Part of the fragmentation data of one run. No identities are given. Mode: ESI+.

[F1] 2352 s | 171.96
Ion m/z	Int.
88.9289	10.0
109.9500	100.0
111.0622	68.8
112.1006	16.9
113.0603	8.3
125.1180	20.9
126.1602	9.6
127.0618	10.2
139.0926	58.4
139.9733	10.7
143.0650	12.8
153.0703	88.8
153.9892	65.9
155.1283	15.3

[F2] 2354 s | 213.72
Ion m/z	Int.
82.9923	5.1
127.1155	11.3
129.1697	10.7
137.0446	7.4
139.0711	15.2
153.1022	47.0
163.2126	5.5
167.0970	11.9
169.1017	29.9
181.0472	100.0
182.0724	7.7
183.1762	12.8
195.0360	73.5
196.2337	12.4

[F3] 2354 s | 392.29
Ion m/z	Int.
149.0218	100.0
166.9792	19.9
259.9305	5.7
260.7978	10.8
277.1952	2.5
279.0099	38.1
305.2812	3.3
323.1105	2.6
331.1583	2.3
333.2498	4.2
345.1193	2.9
359.2834	4.8
373.1406	4.4
374.1366	5.6

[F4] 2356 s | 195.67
Ion m/z	Int.
80.9336	34.7
97.1223	17.6
121.0480	22.9
134.0462	22.5
134.9961	51.8
137.0975	19.8
139.0724	35.1
149.0405	52.4
151.0355	20.5
163.0428	100.0
165.0966	12.8
177.0412	71.2
178.0984	60.3
179.1535	18.0

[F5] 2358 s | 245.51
Ion m/z	Int.
119.9856	17.9
129.1553	24.2
140.9677	100.0
171.1962	20.0
176.9396	81.0
185.1475	20.6
187.2086	44.8
198.9139	31.9
199.9438	18.0
201.0660	33.9
213.1386	68.4
217.1740	16.8
227.1064	77.7
228.1150	64.7

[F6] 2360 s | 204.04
Ion m/z	Int.
85.0191	2.5
112.0665	10.8
129.0925	100.0
130.1320	7.4
134.9922	19.9
156.9883	17.0
158.0176	4.7
159.1079	27.6
159.9796	2.5
171.0303	4.3
175.0248	28.2
176.0323	2.9
185.0505	5.8
186.1193	5.8

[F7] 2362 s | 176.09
Ion m/z	Int.
60.0625	35.0
63.0117	7.6
104.9978	12.4
108.0222	11.1
116.0742	34.6
128.9980	17.6
130.0643	33.2
131.0146	62.9
147.0043	55.6
149.0438	6.8
157.0526	67.9
158.1094	100.0
159.1043	29.6
160.0634	16.2

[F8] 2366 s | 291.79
Ion m/z	Int.
163.1710	13.2
203.2150	13.0
217.1081	34.4
219.1357	16.4
223.1059	35.9
231.2101	18.8
233.1804	53.5
243.2547	16.5
245.0559	75.7
247.1385	32.0
259.2315	100.0
273.1331	84.2
274.1622	32.2
275.2755	26.9

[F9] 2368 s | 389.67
Ion m/z	Int.
263.0809	17.4
273.1135	22.1
296.2313	16.5
299.0829	29.3
321.0151	42.1
329.0944	36.9
331.2242	100.0
332.1047	17.7
343.0219	96.8
345.2866	34.4
352.9138	25.3
357.2469	37.4
371.1717	80.0
372.3928	17.7

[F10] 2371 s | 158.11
Ion m/z	Int.
72.0438	7.1
84.0615	2.0
89.1255	73.4
90.9586	100.0
115.0780	2.9
124.9815	35.1
129.0320	2.4
139.0760	6.3
140.0562	2.8

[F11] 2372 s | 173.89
Ion m/z	Int.
82.9866	48.6
85.0339	26.2
105.0531	31.3
112.9973	57.5
126.9724	37.9
129.0891	23.2
129.9710	18.0
131.1145	50.7
140.9468	36.5
143.0625	91.3
147.0994	31.2
154.9960	100.0
156.1124	96.6
157.0239	44.8

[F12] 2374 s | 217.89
Ion m/z	Int.
80.9886	94.1
82.9275	32.9
91.0731	51.2
129.0894	21.4
145.1154	21.4
149.0103	39.5
159.1608	24.3
171.0905	54.1
173.1194	90.9
175.0657	28.3
185.1143	39.3
199.1455	50.4
200.1317	100.0
201.1208	27.9

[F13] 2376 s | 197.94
Ion m/z	Int.
82.9334	22.2
122.9880	31.9
124.9895	45.3
130.1207	14.3
131.0632	15.8
137.0267	20.6
139.0022	23.0
153.0670	17.4
154.0153	16.9
165.1006	99.9
166.0025	20.0
179.1075	100.0
180.0420	29.8
181.1043	14.5

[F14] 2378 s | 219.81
Ion m/z	Int.
82.9339	27.1
90.9952	29.7
144.9854	29.8
149.1241	13.8
150.9330	15.7
159.1131	31.1
163.1092	15.2
173.0520	100.0
175.0860	14.7
177.1875	14.6
191.1068	32.1
200.9897	66.0
202.1959	16.0
203.1561	17.8

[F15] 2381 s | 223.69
Ion m/z	Int.
127.0365	13.0
155.0471	51.5
156.0349	9.6
163.0549	17.2
165.0336	25.5
177.0148	53.0
177.9712	13.9
179.0282	71.9
180.0174	13.6
191.1135	100.0
192.1823	15.5
205.0446	26.9
206.0406	46.4
207.1017	12.9

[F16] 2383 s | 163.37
Ion m/z	Int.
60.0846	11.4
63.0688	3.4
85.0970	4.4
89.1133	3.6
102.1243	7.4
103.1222	9.4
105.0787	12.4
107.0748	15.0
117.0860	3.2
119.9654	20.4
121.0124	100.0
131.0831	2.9
145.0227	12.0
146.0300	2.6

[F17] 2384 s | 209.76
Ion m/z	Int.
81.0644	13.3
93.1010	11.0
111.0064	29.0
123.0218	15.0
145.9596	31.5
149.0882	41.4
150.9936	26.8
163.1325	41.2
164.1176	12.7
165.0912	27.4
166.1196	9.9
177.1306	90.7
191.0762	100.0
192.0320	34.4

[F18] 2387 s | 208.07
Ion m/z	Int.
62.9461	14.4
127.0516	10.6
131.1198	11.2
147.1486	22.3
148.0666	14.8
149.1929	14.1
150.1662	14.4
163.0919	100.0
164.1168	11.7
165.1247	11.5
175.0308	56.1
176.0544	32.7
189.2284	18.9
191.1454	42.1

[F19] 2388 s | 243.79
Ion m/z	Int.
106.9962	10.0
111.9606	6.7
128.0672	11.6
145.1114	39.2
159.0772	7.0
165.0375	6.9
175.0609	100.0
176.1416	9.2
183.1757	9.9
197.0616	20.1
199.0544	35.7
211.0947	32.4
225.0534	38.3
226.1704	27.6

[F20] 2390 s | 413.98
Ion m/z	Int.
170.9838	9.1
189.0012	11.2
301.1481	100.0
302.1899	13.0

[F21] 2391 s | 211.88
Ion m/z	Int.
114.0681	12.6
123.1312	36.6
125.1292	43.7
149.1328	14.5
151.1291	21.7
153.1247	12.9
164.9407	52.2
167.0636	100.0
179.0334	53.7
180.2225	10.0
183.1897	16.7
193.1230	70.3
194.0677	33.8
194.9760	9.8

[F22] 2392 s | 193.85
Ion m/z	Int.
69.0294	5.7
104.9734	7.3
133.0807	19.2
134.9400	100.0
136.0497	5.5
137.1332	5.3
147.1150	7.3
148.0616	5.3
149.0583	30.8
151.1457	7.1
161.0937	7.9
175.1588	65.7
176.0545	23.0
177.0620	13.7

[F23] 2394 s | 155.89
Ion m/z	Int.
68.8787	2.3
85.0532	3.7
95.0936	12.6
109.0668	6.5
110.1111	100.0
111.0666	3.1
112.0057	10.7
113.0808	2.5
123.0822	41.8
123.9297	5.1
127.0993	6.2
137.0452	34.9
137.9606	27.0
139.0623	3.8

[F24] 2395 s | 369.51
Ion m/z	Int.
158.0815	7.4
235.1258	7.3
237.1814	5.0
271.9477	6.2
301.1399	26.5
302.0318	6.2
311.1917	7.0
311.9045	5.5
323.0538	16.0
324.3770	100.0
333.1414	7.3
337.1262	41.5
350.1480	5.6
351.0658	18.8

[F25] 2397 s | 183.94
Ion m/z	Int.
60.0671	8.3
69.0750	6.1
86.0395	47.8
97.0699	6.2
109.1002	6.2
123.1312	9.8
125.0791	100.0
136.9436	7.4
139.0518	6.8
141.0707	9.8
142.1616	5.7
151.1042	24.5
165.0314	59.6
165.9335	23.6

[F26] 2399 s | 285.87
Ion m/z	Int.
125.1274	13.2
148.9674	16.0
165.0335	20.0
181.0175	21.9
199.0333	42.0
216.9792	92.8
225.0476	29.2
227.0858	12.5
239.0864	40.3
240.8238	100.0
243.1119	13.0
249.1665	13.1
253.0446	31.2
267.0496	41.0

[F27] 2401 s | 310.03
Ion m/z	Int.
111.0697	20.4
165.0620	33.3
179.1789	17.0
221.1428	67.4
240.9954	17.7
249.1217	28.4
251.1444	55.6
263.0392	43.5
265.1234	39.2
266.0262	15.7
277.1558	100.0
278.1273	34.8
291.2379	76.2
292.1489	35.5

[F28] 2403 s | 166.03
Ion m/z	Int.
74.0581	7.6
75.0327	9.2
80.9652	3.1
92.9309	4.8
120.0627	100.0
121.0206	12.5
122.0865	7.4
123.0025	6.5
135.0861	5.6
137.0656	4.2
138.1369	4.1
147.0282	16.1
147.9699	21.9
148.9573	30.0

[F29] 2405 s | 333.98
Ion m/z	Int.
203.0230	55.2
207.1110	34.3
235.1551	32.8
265.0878	76.1
275.3150	44.6
277.1684	51.4
287.0212	100.0
288.1181	52.5
289.2393	67.6
301.1696	57.0
303.1792	50.6
315.1248	62.3
316.0380	75.3
317.1731	72.8

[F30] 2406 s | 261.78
Ion m/z	Int.
135.0576	67.8
142.9847	9.9
149.1365	12.0
189.1488	9.1
193.0790	18.2
201.0670	13.3
203.1252	100.0
205.1192	8.8
215.0138	22.9
217.0950	18.0
225.0552	10.7
229.1264	41.6
243.0748	66.5
244.1151	28.7

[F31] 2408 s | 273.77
Ion m/z	Int.
91.0137	24.1
106.1057	9.9
159.0334	12.8
205.0773	100.0
213.1101	9.9
214.0325	11.4
215.1848	15.5
226.9498	23.9
228.1355	9.9
229.0726	11.5
230.1657	12.0
241.0941	26.5
255.0933	35.4
256.2471	65.4

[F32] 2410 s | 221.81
Ion m/z	Int.
91.0074	68.1
148.8535	45.4
155.0887	100.0
161.1304	30.3
163.0624	84.9
165.0901	84.3
175.1483	70.0
177.0758	68.3
178.1273	65.9
179.1320	55.0
189.1161	33.3
203.1411	71.4
204.1306	71.8
205.0719	34.9

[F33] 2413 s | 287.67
Ion m/z	Int.
110.9828	16.2
143.0352	39.6
151.0318	45.0
175.0122	39.7
197.1585	29.6
213.1474	18.8
218.9836	100.0
226.9562	24.2
228.9490	18.2
240.9620	70.0
242.9898	18.0
255.1481	30.4
269.1827	71.4
270.1476	23.0

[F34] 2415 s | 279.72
Ion m/z	Int.
149.0460	23.0
163.2112	8.1
165.0548	7.7
191.0741	9.7
204.9239	100.0
207.1788	8.5
219.2006	8.9
221.0792	69.3
233.1141	32.2
235.1452	20.3
247.2010	10.1
249.1942	7.9
261.0891	45.8
262.0292	8.6

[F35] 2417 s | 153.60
Ion m/z	Int.
69.0796	35.4
83.0404	6.1
85.0533	4.2
92.9942	18.8
95.0683	12.7
97.0825	9.0
107.0123	8.9
109.1319	17.8
111.1278	18.0
122.0697	18.9
125.1151	12.3
135.0121	100.0
136.0620	99.7
137.0383	4.3

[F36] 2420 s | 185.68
Ion m/z	Int.
83.0840	3.8
111.0786	14.2
124.8996	18.7
126.0163	9.8
127.0293	3.7
139.0280	7.8
141.0910	11.9
153.1215	100.0
154.0798	8.2
157.0353	21.3
158.1248	3.9
167.0400	62.4
168.0604	69.8
169.0876	9.9

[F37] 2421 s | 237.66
Ion m/z	Int.
122.9053	39.6
132.9618	59.8
136.1146	75.7
155.1168	31.3
168.9622	32.0
170.0388	67.4
177.1169	82.6
179.1791	100.0
191.1379	46.9
192.0793	36.4
193.1136	81.1
205.1202	70.0
219.0611	94.3
220.0634	33.0

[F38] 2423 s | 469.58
Ion m/z	Int.
189.0350	4.2
315.1103	4.4
329.2755	100.0
330.2589	6.3
346.2105	6.3
355.2346	5.5
401.1101	15.7
411.2080	10.2
423.0104	24.8
425.2112	12.9
436.7423	4.9
437.4642	20.3
451.0718	17.6
452.1443	4.9

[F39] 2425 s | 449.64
Ion m/z	Int.
307.2527	29.5
313.1513	24.4
337.1793	100.0
377.1112	20.9
381.1353	68.0
389.3727	28.3
390.2865	20.7
391.2961	32.8
402.9691	60.9
404.1510	22.6
405.2339	29.5
417.2935	56.2
431.2826	59.2
432.3907	24.9

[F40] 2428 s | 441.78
Ion m/z	Int.
171.0334	5.9
315.1734	93.2
316.2448	18.5
373.0574	12.6
374.0799	5.6
395.0081	14.0
396.1086	6.4
399.2154	100.0
408.3326	16.9
409.2989	8.1
413.2479	16.9
422.2714	5.6
423.2364	13.4
424.3417	6.4

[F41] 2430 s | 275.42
Ion m/z	Int.
88.0121	17.7
102.0023	14.1
106.0139	12.6
135.0016	12.1
163.1479	20.6
203.1163	23.9
206.9696	63.6
217.0072	40.1
229.1454	27.6
231.1761	14.1
243.1000	31.1
256.2318	100.0
257.2175	72.1
258.1895	13.8

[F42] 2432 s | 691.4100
Ion m/z	Int.
545.5879	23.2
560.7281	22.6
571.6515	63.0
572.3885	27.4
631.1487	74.1
632.0439	28.6
644.2666	36.5
645.1885	29.6
649.5540	27.2
659.4630	79.4
662.6597	34.8
672.4062	64.8
673.3370	100.0
681.6184	38.6

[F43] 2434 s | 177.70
Ion m/z	Int.
105.0352	12.0
106.9994	7.4
109.0795	4.1
119.1439	3.7
120.0817	2.7
131.0860	10.1
133.0082	15.0
135.0546	9.0
145.1614	3.1
148.9522	100.0
150.0995	15.2
159.0577	21.7
160.0678	20.9
161.0744	17.6

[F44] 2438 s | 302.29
Ion m/z	Int.
171.0216	24.2
175.0959	17.5
187.1366	43.2
233.0271	21.7
241.2660	17.1
243.0085	22.9
244.9663	85.9
255.1066	100.0
256.0821	19.0
257.1624	23.8
269.2000	26.1
283.1901	42.4
284.2227	51.7
285.2360	21.8

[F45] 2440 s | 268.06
Ion m/z	Int.
163.1087	34.3
179.1206	20.9
181.1350	88.8
182.1478	10.3
193.1978	6.6
195.1227	21.5
207.1882	8.3
209.0543	11.4
223.0610	100.0
224.0028	16.7
235.1923	12.7
236.1778	5.1
249.1083	14.6
250.1780	5.9

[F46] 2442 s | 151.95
Ion m/z	Int.
89.0770	39.2
90.9499	26.9
92.9754	10.4
94.0724	6.8
95.0658	17.6
106.9651	100.0
108.0672	10.9
109.1043	64.9
111.0975	26.0
120.9850	17.8
123.0904	29.9
133.1312	82.2
133.9685	46.7
135.1194	53.5

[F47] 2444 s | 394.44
Ion m/z	Int.
279.0798	41.0
281.1780	79.4
325.2610	95.6
326.0565	51.8
327.3110	58.8
333.1652	55.6
335.3303	78.0
349.1022	37.5
350.2895	48.5
361.2739	80.8
363.3584	62.8
375.1508	100.0
376.1837	42.7
377.2632	39.6

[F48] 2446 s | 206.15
Ion m/z	Int.
62.9500	3.4
80.9482	4.0
86.0730	3.6
90.9937	22.6
119.0704	10.3
132.9844	4.1
146.9034	100.0
159.0535	7.1
163.0235	25.3
175.0527	12.2
177.0695	4.2
187.1436	11.7
188.1044	10.2
189.1153	4.2

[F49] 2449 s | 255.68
Ion m/z	Int.
94.9616	10.9
124.9828	41.1
138.9681	17.0
164.9179	21.4
169.1095	16.5
183.1492	33.2
187.1561	100.0
195.2011	14.8
209.0282	35.6
211.0991	42.0
213.0716	21.0
223.0782	50.7
227.0992	15.0
237.0529	59.7

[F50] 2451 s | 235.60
Ion m/z	Int.
91.0143	5.4
98.9525	6.8
104.9845	8.6
159.0482	7.5
163.0492	100.0
167.0631	8.2
175.1095	17.7
177.1323	6.1
179.1730	8.0
189.1023	13.3
191.0918	5.5
203.0530	26.9
217.0349	26.5
218.0368	5.9

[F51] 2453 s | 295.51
Ion m/z	Int.
123.1350	7.3
164.9109	15.8
181.0807	16.3
207.0818	9.3
226.9265	100.0
228.0907	8.1
235.1308	14.5
237.0777	32.2
249.0283	28.4
251.0904	21.7
263.0770	14.1
264.2217	7.9
277.0804	41.2
278.1274	9.5

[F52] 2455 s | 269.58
Ion m/z	Int.
135.0234	13.3
181.0732	21.9
183.1277	27.9
193.0267	17.1
197.0674	19.2
200.9944	79.6
209.0529	62.0
211.1432	16.5
223.1491	28.2
224.9603	100.0
233.0325	22.2
237.0799	73.9
250.9935	60.5
252.0335	13.6

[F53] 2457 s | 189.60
Ion m/z	Int.
120.8734	26.2
129.1197	11.2
130.1324	16.6
143.0983	25.1
144.0697	83.3
144.9716	29.0
146.0937	18.4
147.1288	15.9
157.1023	43.0
159.0148	13.5
161.0831	13.1
171.0519	71.8
172.1207	100.0
173.1643	13.1

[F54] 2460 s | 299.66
Ion m/z	Int.
134.9807	9.1
163.1359	10.3
181.0117	16.3
186.2416	9.4
211.1407	73.8
213.0483	15.5
225.0958	28.6
231.0774	42.7
239.1698	10.9
253.0788	22.5
255.1002	35.7
267.0855	17.4
271.0437	100.0
281.0199	25.3

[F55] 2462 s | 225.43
Ion m/z	Int.
83.0671	17.5
139.0855	8.5
157.0664	9.3
165.0311	100.0
167.0707	16.6
179.1246	23.0
181.0587	30.6
182.1312	10.3
189.2267	8.7
193.1165	92.5
194.1928	15.3
197.1210	16.0
207.0172	80.8
207.9915	29.4

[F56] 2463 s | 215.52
Ion m/z	Int.
127.1706	100.0
136.0871	71.9
141.1703	84.3
152.9711	19.1
155.1283	20.1
157.1455	33.6
168.1818	12.3
169.0624	35.6
171.0176	24.5
182.9854	61.9
184.0962	12.0
197.0369	96.9
198.0692	85.8
200.1829	12.4

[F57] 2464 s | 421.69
Ion m/z	Int.
147.0535	20.6
203.1165	10.2
279.2552	15.3
294.3098	9.3
321.1557	100.0
322.2562	13.5
352.9736	36.0
354.1945	13.5
375.0870	26.3
388.6660	7.9
389.3721	11.5
390.4158	9.9
403.2106	16.4
404.0656	10.5

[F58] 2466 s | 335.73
Ion m/z	Int.
193.0542	14.3
220.9839	14.9
245.0947	18.7
267.1941	35.0
268.0769	13.5
275.1634	30.0
277.1140	60.6
278.2094	18.3
289.1358	25.0
291.2083	32.7
303.1602	98.3
304.1968	17.1
317.0875	100.0
318.1255	25.4

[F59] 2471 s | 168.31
Ion m/z	Int.
69.0562	73.4
90.0904	12.5
94.9759	18.6
109.1128	25.6
121.1053	12.9
124.1559	12.2
125.0314	26.3
135.9857	22.9
137.0012	47.1
139.1234	8.8
148.9945	14.4
150.0458	31.8
151.1076	100.0
152.0131	42.9

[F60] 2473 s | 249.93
Ion m/z	Int.
97.0680	11.9
136.1225	14.0
137.0669	11.8
180.9613	21.2
189.0710	19.5
191.1174	68.0
203.0467	100.0
205.2170	37.9
207.1998	17.7
213.0485	11.3
217.1215	33.8
221.1984	15.9
231.0576	76.1
232.1685	23.5

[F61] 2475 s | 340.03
Ion m/z	Int.
203.1261	100.0
209.0720	22.7
271.0857	45.5
272.0881	30.5
279.2977	22.3
281.0503	22.3
293.1281	28.6
294.0921	20.4
295.1362	38.1
307.2101	47.3
308.2977	17.5
321.1653	81.9
322.1285	62.9
323.2245	23.2

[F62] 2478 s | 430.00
Ion m/z	Int.
299.0823	27.0
311.3804	58.1
317.0364	37.8
354.4360	25.8
361.0474	97.3
362.1589	38.0
363.0017	38.2
371.3884	35.8
383.0521	100.0
384.1471	54.5
385.2507	47.9
397.2935	27.7
411.2216	48.8
412.1565	56.2

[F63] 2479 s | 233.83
Ion m/z	Int.
162.9905	66.9
165.0492	100.0
167.0411	20.3
171.1568	25.6
173.1038	38.1
175.1030	71.7
187.1465	45.6
191.1067	18.9
201.1460	35.6
203.0398	57.4
205.0683	23.4
215.1589	85.4
216.1000	70.8
217.1496	50.8

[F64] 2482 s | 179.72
Ion m/z	Int.
100.9962	14.5
105.0848	11.6
119.1113	14.4
120.0977	11.6
132.9487	13.7
135.0359	17.2
136.1370	14.9
137.0887	28.6
138.0823	18.1
146.9851	22.4
148.0483	10.3
152.1785	18.1
161.0019	100.0
162.2088	50.0

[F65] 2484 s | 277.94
Ion m/z	Int.
151.1387	25.3
157.1316	23.8
162.9305	40.2
165.0629	34.7
203.0435	100.0
208.9913	54.0
217.1835	28.4
219.1656	59.0
230.9964	88.6
233.0928	58.6
240.9888	20.5
245.2124	80.7
259.1884	68.6
260.0611	21.7

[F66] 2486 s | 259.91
Ion m/z	Int.
155.0068	34.1
185.0723	21.0
187.0589	32.1
191.0942	89.8
199.1357	49.1
201.0796	41.6
202.9991	20.2
213.1469	51.7
214.1643	20.7
227.1294	100.0
231.0348	20.4
241.0170	80.0
242.1036	42.9
243.1786	33.3

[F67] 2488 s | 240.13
Ion m/z	Int.
110.9211	4.4
135.0443	9.9
150.9825	6.1
153.0147	54.7
154.0211	5.2
163.1015	6.1
166.9849	18.1
179.1490	4.7
195.0121	100.0
196.0489	13.9
207.0468	25.1
208.0356	5.2
221.0669	18.2
222.1148	4.2

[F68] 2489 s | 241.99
Ion m/z	Int.
151.1618	12.7
152.9689	20.3
155.1010	22.4
173.0910	21.7
175.0512	14.2
181.0469	51.1
195.1303	20.3
197.0191	78.2
199.0603	10.7
209.1087	100.0
210.2080	21.0
223.1130	77.1
224.1331	21.3
225.1527	17.5

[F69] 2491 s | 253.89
Ion m/z	Int.
122.9610	24.7
137.1565	15.4
165.0994	14.7
167.1250	33.5
179.2109	31.4
181.1076	13.6
193.1274	40.4
195.0822	45.2
206.9774	31.3
209.0073	100.0
211.1199	14.6
221.1882	65.6
225.0918	17.2
235.1091	73.6

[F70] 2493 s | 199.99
Ion m/z	Int.
107.9572	15.4
111.0865	14.9
130.8996	15.3
133.0052	5.6
139.0546	7.2
152.9115	22.2
154.0292	6.0
155.0256	25.9
157.1479	5.9
167.1169	100.0
168.0997	11.0
181.0084	35.5
182.0451	14.7
183.0965	6.5

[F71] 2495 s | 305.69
Ion m/z	Int.
134.9936	17.8
164.9797	12.5
169.9853	14.5
236.9345	100.0
238.0500	21.9
245.1058	20.4
247.1560	40.2
249.1991	27.4
258.9690	30.8
261.1251	39.0
269.0375	15.9
273.1797	46.9
287.1108	94.3
288.0860	21.4

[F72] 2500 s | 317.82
Ion m/z	Int.
167.0349	100.0
186.9541	10.1
191.0160	14.2
203.0805	15.4
249.0344	20.3
254.7699	15.0
256.2687	81.2
270.9724	67.5
271.9240	9.2
273.0659	12.3
274.1288	15.6
285.2002	19.4
299.1495	28.4
300.2382	16.1

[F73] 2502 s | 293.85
Ion m/z	Int.
163.1040	17.5
179.1319	12.2
195.0053	11.7
221.2164	13.1
224.9510	33.1
233.0470	30.9
235.1663	91.5
247.0416	65.2
249.0182	34.4
261.1268	51.4
263.1644	13.6
265.0557	14.2
275.1621	100.0
276.2635	12.4

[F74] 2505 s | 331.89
Ion m/z	Int.
191.1075	23.8
203.1560	36.7
219.1393	23.2
240.3049	77.0
262.9681	100.0
264.1036	16.7
271.1107	26.1
273.1190	41.1
274.1463	15.0
285.0770	43.9
287.1466	25.8
299.1551	40.4
313.1631	62.7
314.1919	18.8

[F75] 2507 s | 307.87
Ion m/z	Int.
164.8277	11.1
179.0790	17.4
233.1678	13.9
239.1272	100.0
240.0542	10.8
247.1443	27.6
249.1535	39.4
260.9691	39.0
261.9908	10.3
263.0712	15.2
264.0121	12.6
275.1516	43.1
289.1978	52.3
290.2139	28.3

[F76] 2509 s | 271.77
Ion m/z	Int.
104.0765	7.4
110.9907	15.0
120.9997	6.2
125.0691	6.2
134.9983	87.2
203.0032	100.0
204.1240	6.0
211.1158	7.6
214.0224	9.1
225.0976	41.0
227.0046	10.7
239.0597	6.7
253.1103	13.5
254.2355	7.1

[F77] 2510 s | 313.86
Ion m/z	Int.
177.0873	14.0
181.0811	12.9
187.0949	15.1
209.0287	12.7
227.0876	56.1
244.9847	42.8
253.0685	12.6
267.0440	31.9
268.9725	100.0
271.2272	37.0
277.0467	13.0
281.1067	22.1
295.1079	46.4
296.1448	20.4

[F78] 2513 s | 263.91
Ion m/z	Int.
80.8743	24.8
118.1127	21.8
135.0753	68.2
195.1125	39.7
201.2410	18.9
202.1245	25.0
203.0644	80.5
205.1288	80.4
217.0820	66.9
219.1019	42.3
227.2300	22.5
230.9898	35.7
245.0727	100.0
246.2166	44.6

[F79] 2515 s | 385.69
Ion m/z	Int.
171.1308	14.9
203.1542	41.8
255.1471	13.9
273.1194	43.4
287.0805	83.1
295.2613	23.4
317.1111	100.0
327.1242	32.0
338.9550	51.6
341.1257	38.5
353.1779	45.4
356.3306	13.1
367.3089	38.0
368.2087	13.3

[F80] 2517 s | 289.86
Ion m/z	Int.
163.0361	17.5
175.1226	16.7
176.9612	23.6
220.9170	100.0
228.2645	12.3
229.1077	10.3
231.1937	10.3
233.0147	98.8
242.2887	15.4
243.1378	19.5
245.0489	22.8
257.2234	21.0
271.0917	43.2
272.1476	16.9

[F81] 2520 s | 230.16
Ion m/z	Int.
83.0052	10.0
110.9744	9.9
125.0605	100.0
126.0419	9.7
127.0822	8.8
139.1016	9.2
183.2059	18.9
183.8669	16.7
184.9081	16.4
193.0118	11.0
197.0854	24.6
198.2505	12.7
211.0974	26.0
212.1466	15.5

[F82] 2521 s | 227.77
Ion m/z	Int.
91.0220	2.8
125.0702	2.9
140.9849	27.8
158.9047	44.6
168.9514	3.4
181.0524	2.7
182.8949	100.0
184.0127	3.3
195.0695	8.6
209.1727	3.8

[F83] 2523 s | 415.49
Ion m/z	Int.
170.9333	7.2
172.0103	5.2
189.0416	11.1
190.0865	8.9
301.1669	52.9
302.1280	100.0
303.1819	16.9
347.0286	4.5
369.0748	3.7
383.1664	2.1
397.1374	2.7

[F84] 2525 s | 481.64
Ion m/z	Int.
344.8871	15.8
365.3469	77.7
369.2288	18.2
406.4646	48.1
407.4410	14.8
409.1714	15.2
413.0573	90.4
423.3352	100.0
435.0117	39.1
437.4982	22.8
448.5034	34.8
449.3502	28.0
462.6655	33.0
463.4250	48.7

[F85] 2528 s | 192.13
Ion m/z	Int.
63.0651	14.4
105.0232	5.9
119.0895	7.8
123.0564	9.0
124.0104	9.7
130.9298	6.3
144.9356	11.4
147.1105	7.5
149.0088	10.9
159.0261	6.6
163.0950	7.8
173.0593	43.9
174.0399	100.0
175.0879	37.4

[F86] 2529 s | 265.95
Ion m/z	Int.
135.0387	41.4
137.1076	18.8
167.1109	81.3
191.0883	18.4
205.0819	39.9
206.0717	21.9
207.0652	92.9
208.1088	19.9
219.1003	73.8
220.1928	19.3
221.0831	64.2
233.1458	61.4
247.0709	100.0
248.1143	34.8

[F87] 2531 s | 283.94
Ion m/z	Int.
141.0702	23.0
165.0966	50.5
197.0876	52.1
211.2387	19.3
214.9137	23.3
223.1612	35.0
225.1011	34.5
237.1386	54.5
239.1443	100.0
247.0500	24.9
251.0939	83.9
255.0273	21.2
265.0919	94.8
266.1101	18.6

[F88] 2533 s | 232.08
Ion m/z	Int.
85.1053	8.8
96.9697	23.1
143.1874	32.6
157.1718	13.7
162.9239	100.0
165.0143	26.7
173.1507	19.3
185.0337	20.5
187.1296	29.4
189.0881	13.7
199.0609	29.5
201.0970	12.2
213.1846	43.1
215.1133	25.1

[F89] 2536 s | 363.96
Ion m/z	Int.
139.0193	30.4
226.9254	100.0
247.0403	20.9
251.1580	89.2
294.8547	30.8
296.0665	15.2
303.2523	25.6
305.2845	32.9
317.0013	37.5
319.1013	18.1
327.2657	12.9
331.2165	31.4
345.1947	36.8
346.1848	22.4

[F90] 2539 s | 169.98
Ion m/z	Int.
75.0499	2.6
81.0483	4.5
93.9963	3.6
95.0427	16.6
110.0650	9.4
111.0851	4.1
123.0715	3.3
125.0729	14.4
137.0081	15.2
138.0876	13.4
151.0519	25.4
152.1097	100.0
153.0506	4.8
155.1477	2.5

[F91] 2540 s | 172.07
Ion m/z	Int.
69.0191	15.8
83.0527	12.8
110.0349	98.7
111.0026	68.7
125.0881	19.8
126.1653	13.9
127.1191	13.2
129.1592	9.5
135.0960	14.0
139.0378	45.7
140.1188	11.1
153.0160	100.0
153.8951	71.9
155.0286	25.4

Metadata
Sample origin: Mus musculus
Instrument: LTQ FT
This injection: time: embryonic day 12.5; material: abdomen tissue section
Title: mouse embryo tissue section nanoDESI data dependent collection
